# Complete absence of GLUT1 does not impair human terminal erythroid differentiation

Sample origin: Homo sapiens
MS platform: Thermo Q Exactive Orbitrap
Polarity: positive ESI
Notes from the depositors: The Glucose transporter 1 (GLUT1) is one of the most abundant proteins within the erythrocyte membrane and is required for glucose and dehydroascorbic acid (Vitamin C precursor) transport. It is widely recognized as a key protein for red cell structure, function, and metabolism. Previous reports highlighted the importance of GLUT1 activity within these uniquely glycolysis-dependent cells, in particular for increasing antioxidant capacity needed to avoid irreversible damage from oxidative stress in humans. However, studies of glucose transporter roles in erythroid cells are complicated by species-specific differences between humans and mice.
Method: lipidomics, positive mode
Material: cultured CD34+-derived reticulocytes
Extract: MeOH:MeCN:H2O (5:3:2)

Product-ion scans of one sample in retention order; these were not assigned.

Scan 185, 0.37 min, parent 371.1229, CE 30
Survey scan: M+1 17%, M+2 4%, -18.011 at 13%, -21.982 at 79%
62.9825; 14%
73.0474; 7%
91.0581; 7%
92.1038; 9%
112.8961; 8%
174.9976; 16%
180.9038; 10%
196.8784; 7%
285.0086; 6%
371.1230; 100%

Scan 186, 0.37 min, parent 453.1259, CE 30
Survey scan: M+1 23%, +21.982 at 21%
62.9826; 5%
92.1027; 9%
142.9480; 12%
168.9711; 4%
174.9975; 6%
355.1486; 27%
371.1227; 100%

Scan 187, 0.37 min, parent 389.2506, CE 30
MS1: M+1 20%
104.9926; 12%
186.9110; 4%
186.9947; 5%
288.8596; 4%
335.0202; 4%
387.2153; 4%
389.2502; 100%

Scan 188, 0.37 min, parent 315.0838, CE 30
57.0704; 26%
59.0612; 100%
80.9485; 55%
92.1042; 71%
150.9763; 27%
196.8779; 84%
197.1746; 26%
241.8153; 27%

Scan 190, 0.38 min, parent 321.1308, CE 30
80.9484; 29%
92.1023; 29%
96.9221; 66%
164.9301; 35%
180.9044; 19%
186.9118; 29%
202.8855; 70%
220.8958; 38%
260.8438; 51%
321.1303; 100%

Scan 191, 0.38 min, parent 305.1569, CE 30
80.9484; 23%
104.9927; 15%
112.8963; 6%
142.9483; 9%
186.9122; 41%
204.9227; 14%
244.8702; 10%
246.8677; 8%
255.9321; 6%
305.1554; 100%

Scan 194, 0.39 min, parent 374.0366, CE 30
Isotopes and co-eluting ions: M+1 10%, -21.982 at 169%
92.1019; 8%
333.1667; 100%
340.6622; 5%
374.0360; 26%

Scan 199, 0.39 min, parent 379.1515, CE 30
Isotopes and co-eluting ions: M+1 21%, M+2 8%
57.9024; 32%
126.9340; 30%
257.1015; 31%
320.1577; 100%
379.1494; 77%

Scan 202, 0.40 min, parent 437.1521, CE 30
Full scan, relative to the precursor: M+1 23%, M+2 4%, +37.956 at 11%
62.9825; 14%
96.9221; 2%
142.9477; 9%
199.0701; 3%
210.0884; 2%
255.1330; 5%
273.1414; 3%
339.1558; 3%
355.1507; 100%
424.4312; 3%

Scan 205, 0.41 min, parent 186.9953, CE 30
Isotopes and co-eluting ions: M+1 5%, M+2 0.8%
104.9926; 100%

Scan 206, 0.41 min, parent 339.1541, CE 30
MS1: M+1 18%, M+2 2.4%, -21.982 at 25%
62.9825; 14%
104.9929; 2%
175.0701; 1%
206.0970; 1%
237.9089; 1%
283.0923; 2%
339.1538; 100%

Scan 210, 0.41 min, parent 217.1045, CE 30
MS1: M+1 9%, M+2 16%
52.9690; 1%
83.0394; 1%
92.1019; 2%
152.9383; 3%
189.8716; 2%
190.0621; 2%
191.9552; 1%
217.1045; 100%

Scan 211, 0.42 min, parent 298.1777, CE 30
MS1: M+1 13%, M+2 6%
50.6624; 74%
54.5052; 73%
59.4678; 98%
61.7255; 75%
64.3322; 84%
74.6828; 87%
81.5443; 82%
92.1054; 100%
190.6745; 93%
291.8867; 95%

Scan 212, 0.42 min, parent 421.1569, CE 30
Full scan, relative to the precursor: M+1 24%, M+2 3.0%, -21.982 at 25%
62.9826; 42%
104.9925; 2%
144.9849; 6%
260.7145; 2%
271.0237; 2%
339.1541; 100%

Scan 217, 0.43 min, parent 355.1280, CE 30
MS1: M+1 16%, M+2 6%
62.9825; 28%
77.9693; 7%
78.9563; 100%
92.1015; 9%
164.9301; 7%
180.9043; 13%
189.0872; 7%
199.0705; 7%
255.1346; 12%
355.1285; 48%

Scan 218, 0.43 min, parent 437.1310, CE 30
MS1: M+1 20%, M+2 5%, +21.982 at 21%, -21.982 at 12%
62.9825; 14%
78.9562; 65%
124.9374; 13%
142.9481; 100%
160.9588; 11%
189.0861; 12%
210.1221; 9%
339.1529; 16%
347.3672; 7%
355.1290; 91%

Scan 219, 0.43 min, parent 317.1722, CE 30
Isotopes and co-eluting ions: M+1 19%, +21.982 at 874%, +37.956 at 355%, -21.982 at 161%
92.1015; 23%
136.9402; 34%
217.0322; 16%
291.2374; 14%
299.1601; 42%
317.1701; 100%

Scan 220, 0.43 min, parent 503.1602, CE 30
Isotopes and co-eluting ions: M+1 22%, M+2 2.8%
62.9826; 75%
92.1054; 3%
104.9925; 5%
108.1491; 3%
119.0467; 3%
128.0774; 3%
144.9847; 15%
339.1541; 100%

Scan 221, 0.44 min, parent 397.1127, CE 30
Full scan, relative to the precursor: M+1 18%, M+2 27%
61.9765; 5%
62.9826; 98%
80.9484; 11%
120.9407; 31%
125.9655; 6%
129.0669; 5%
250.1147; 8%
339.1538; 100%

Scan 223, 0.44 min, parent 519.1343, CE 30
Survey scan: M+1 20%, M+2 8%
55.9425; 14%
62.9826; 51%
78.9563; 62%
94.9001; 14%
104.9926; 19%
164.9302; 22%
189.0864; 47%
261.2200; 13%
339.1528; 59%
355.1286; 100%

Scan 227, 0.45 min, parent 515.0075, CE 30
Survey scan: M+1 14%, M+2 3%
92.1026; 6%
104.9926; 92%
186.9952; 100%
193.9198; 3%
231.1918; 3%
240.0966; 3%
241.8304; 3%
268.9149; 4%
268.9977; 43%
291.0545; 3%

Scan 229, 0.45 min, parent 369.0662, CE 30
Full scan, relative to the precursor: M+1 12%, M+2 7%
59.9626; 11%
74.0121; 12%
91.9078; 13%
92.1017; 31%
104.9928; 24%
120.9663; 100%
189.0865; 21%
205.0601; 57%
287.1218; 35%
292.7475; 15%

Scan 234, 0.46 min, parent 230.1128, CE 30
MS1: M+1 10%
59.0309; 3%
92.1036; 7%
189.0859; 100%

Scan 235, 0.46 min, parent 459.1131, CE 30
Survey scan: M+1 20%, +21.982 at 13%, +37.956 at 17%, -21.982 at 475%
59.0613; 21%
128.9535; 18%
143.1170; 12%
164.9302; 100%
311.9980; 11%
430.3891; 12%

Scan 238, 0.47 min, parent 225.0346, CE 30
101.0088; 18%
104.9927; 23%
119.0191; 67%
137.0294; 17%
142.0349; 100%
160.0454; 23%
161.0658; 34%
164.9296; 28%
165.0545; 17%
179.0764; 22%

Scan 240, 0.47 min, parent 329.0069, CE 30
80.9485; 11%
104.9926; 100%
158.8733; 5%
164.9310; 6%
186.9119; 32%
186.9943; 7%
189.0868; 8%
204.9224; 12%
247.0029; 14%
264.9314; 10%

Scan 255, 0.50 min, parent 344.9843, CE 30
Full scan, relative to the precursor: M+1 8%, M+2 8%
92.1036; 13%
96.8989; 8%
98.9183; 7%
104.9928; 100%
114.9359; 7%
164.9307; 9%
199.0594; 9%
202.8858; 17%
220.8963; 13%
262.9810; 38%

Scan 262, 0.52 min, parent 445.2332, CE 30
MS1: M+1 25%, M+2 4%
59.0612; 100%
92.0996; 2%
92.1047; 4%
104.9923; 4%

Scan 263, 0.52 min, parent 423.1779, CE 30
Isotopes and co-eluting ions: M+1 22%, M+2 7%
92.1035; 43%
124.8497; 29%
140.0062; 33%
371.0336; 30%
388.2303; 31%
423.1768; 100%

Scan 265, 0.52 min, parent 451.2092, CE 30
68.0372; 62%
92.1041; 100%
136.9795; 70%
148.9969; 69%

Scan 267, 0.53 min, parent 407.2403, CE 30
74.0787; 18%
87.9846; 23%
179.8589; 19%
283.1070; 23%
407.2410; 100%

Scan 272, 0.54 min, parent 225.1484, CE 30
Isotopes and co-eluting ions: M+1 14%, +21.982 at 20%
101.0088; 2%
119.0190; 6%
124.0244; 1%
137.0294; 2%
142.0348; 9%
160.0454; 2%
161.0658; 4%
164.9297; 1%
179.0757; 2%
225.1481; 100%

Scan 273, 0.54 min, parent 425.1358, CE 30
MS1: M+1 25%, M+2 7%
59.0611; 39%
67.9075; 31%
92.1015; 75%
96.9220; 100%
114.8999; 35%
313.0000; 41%
425.1346; 64%

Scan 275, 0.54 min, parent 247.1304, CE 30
63.0582; 5%
82.9455; 42%
104.9926; 100%
149.8965; 5%
164.9299; 42%
186.9118; 11%
188.0704; 8%
219.1746; 6%
247.1299; 20%

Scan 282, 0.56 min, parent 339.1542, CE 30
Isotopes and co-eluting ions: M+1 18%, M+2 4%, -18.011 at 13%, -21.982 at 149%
56.0277; 11%
62.9824; 66%
221.1180; 24%
283.0911; 50%
339.1541; 100%

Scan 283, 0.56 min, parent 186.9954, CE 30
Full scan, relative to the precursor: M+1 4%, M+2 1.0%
104.9926; 100%

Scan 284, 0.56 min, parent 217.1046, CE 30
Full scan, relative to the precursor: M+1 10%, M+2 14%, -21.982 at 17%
92.1029; 6%
116.0370; 3%
131.0073; 3%
152.9380; 6%
217.1045; 100%

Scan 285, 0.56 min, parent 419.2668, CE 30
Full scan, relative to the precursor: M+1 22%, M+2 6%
92.1028; 84%
104.9924; 61%
135.0800; 77%
162.8258; 56%
181.0503; 61%
192.1093; 63%
209.1182; 100%
333.7437; 68%
337.1386; 70%

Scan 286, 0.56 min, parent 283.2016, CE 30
51.0330; 33%
59.0612; 100%
89.0600; 69%
92.1012; 76%
92.8986; 45%
163.8253; 43%
195.9939; 56%
257.7165; 43%

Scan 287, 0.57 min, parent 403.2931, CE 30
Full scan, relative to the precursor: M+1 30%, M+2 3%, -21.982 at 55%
53.1526; 12%
73.2814; 10%
76.4552; 9%
92.1016; 11%
319.7300; 11%
403.2937; 100%

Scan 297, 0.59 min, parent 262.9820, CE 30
57.0707; 13%
98.9193; 50%
104.9926; 100%
119.0190; 47%
137.0295; 17%
142.9477; 13%
161.0656; 55%
164.9301; 51%
179.0759; 17%
180.9038; 24%

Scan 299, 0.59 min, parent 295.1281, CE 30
57.0708; 66%
92.1031; 60%
202.2017; 47%
221.1168; 76%
239.1268; 62%
277.2155; 45%
295.1260; 100%

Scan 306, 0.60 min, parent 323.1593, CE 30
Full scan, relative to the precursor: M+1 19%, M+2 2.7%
92.1027; 1%
104.9927; 2%
134.8551; 1%
323.1589; 100%

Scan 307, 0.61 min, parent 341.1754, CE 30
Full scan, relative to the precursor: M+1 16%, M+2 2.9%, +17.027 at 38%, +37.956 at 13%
62.9770; 3%
92.1035; 6%
97.9594; 3%
247.8237; 4%
341.1752; 100%

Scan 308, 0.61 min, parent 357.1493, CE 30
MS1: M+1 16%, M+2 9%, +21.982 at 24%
53.3294; 38%
59.0610; 58%
64.4160; 41%
67.3190; 46%
92.1028; 100%
95.0636; 47%
119.5796; 41%
176.4141; 52%

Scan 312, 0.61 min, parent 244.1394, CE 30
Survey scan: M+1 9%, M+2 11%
101.0088; 15%
119.0190; 100%
137.0296; 24%
142.0349; 57%
160.0453; 12%
161.0656; 92%
179.0762; 43%
184.0807; 9%
203.0524; 16%
203.1019; 12%

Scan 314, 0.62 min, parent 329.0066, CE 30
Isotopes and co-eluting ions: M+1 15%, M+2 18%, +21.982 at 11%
51.0600; 14%
57.0455; 13%
70.9290; 15%
98.9843; 64%
104.9925; 100%
247.0057; 16%

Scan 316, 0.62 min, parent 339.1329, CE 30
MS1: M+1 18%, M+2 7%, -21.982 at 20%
62.9825; 1%
79.9241; 1%
80.0898; 1%
92.1015; 1%
237.0820; 1%
259.0405; 1%
336.1772; 1%
339.1328; 100%

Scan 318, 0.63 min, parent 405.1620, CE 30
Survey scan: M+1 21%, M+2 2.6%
323.1589; 100%
363.1516; 3%

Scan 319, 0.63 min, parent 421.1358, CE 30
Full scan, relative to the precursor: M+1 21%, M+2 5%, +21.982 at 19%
59.0611; 4%
92.1021; 4%
142.9480; 30%
323.1597; 9%
339.1328; 100%
339.1751; 2%
355.1945; 4%
361.1154; 5%

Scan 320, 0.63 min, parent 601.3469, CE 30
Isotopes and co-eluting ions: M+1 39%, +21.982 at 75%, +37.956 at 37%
323.1589; 100%

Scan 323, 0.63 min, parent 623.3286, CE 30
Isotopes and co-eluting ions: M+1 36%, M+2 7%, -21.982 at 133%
323.1589; 100%
363.1512; 4%
623.3291; 8%

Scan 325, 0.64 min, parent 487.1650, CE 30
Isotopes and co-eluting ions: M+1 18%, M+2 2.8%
59.0612; 6%
92.1027; 7%
125.1571; 4%
268.2248; 4%
323.1590; 100%
397.9861; 5%

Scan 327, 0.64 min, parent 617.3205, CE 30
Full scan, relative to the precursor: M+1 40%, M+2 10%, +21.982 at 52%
339.1329; 100%
617.3126; 8%

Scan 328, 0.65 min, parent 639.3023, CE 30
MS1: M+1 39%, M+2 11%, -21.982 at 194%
323.1584; 11%
339.1328; 100%
339.1750; 3%
361.1154; 6%
639.3046; 7%

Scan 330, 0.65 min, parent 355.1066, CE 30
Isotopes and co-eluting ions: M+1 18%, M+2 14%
66.0789; 4%
79.9370; 3%
91.0576; 4%
92.1020; 7%
150.1824; 3%
175.1298; 4%
241.8521; 4%
304.1662; 5%
355.1064; 100%

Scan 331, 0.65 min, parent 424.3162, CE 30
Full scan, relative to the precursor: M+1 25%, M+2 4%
59.0612; 100%
76.0391; 3%
141.9235; 5%
249.7707; 4%
323.1590; 39%
339.1323; 17%
355.1946; 6%
401.1768; 14%

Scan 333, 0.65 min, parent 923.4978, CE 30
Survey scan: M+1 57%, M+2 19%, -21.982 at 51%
120.9127; 3%
323.1592; 100%
363.1530; 4%
572.2552; 4%
623.3268; 21%

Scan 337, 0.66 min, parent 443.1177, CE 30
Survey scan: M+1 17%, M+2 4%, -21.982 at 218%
59.0613; 3%
92.1045; 2%
140.8783; 2%
164.9299; 100%
265.0688; 2%
323.1593; 3%
337.1843; 4%
355.1962; 17%
397.2392; 3%
401.1780; 12%

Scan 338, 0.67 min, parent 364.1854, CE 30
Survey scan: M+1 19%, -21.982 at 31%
323.1590; 100%
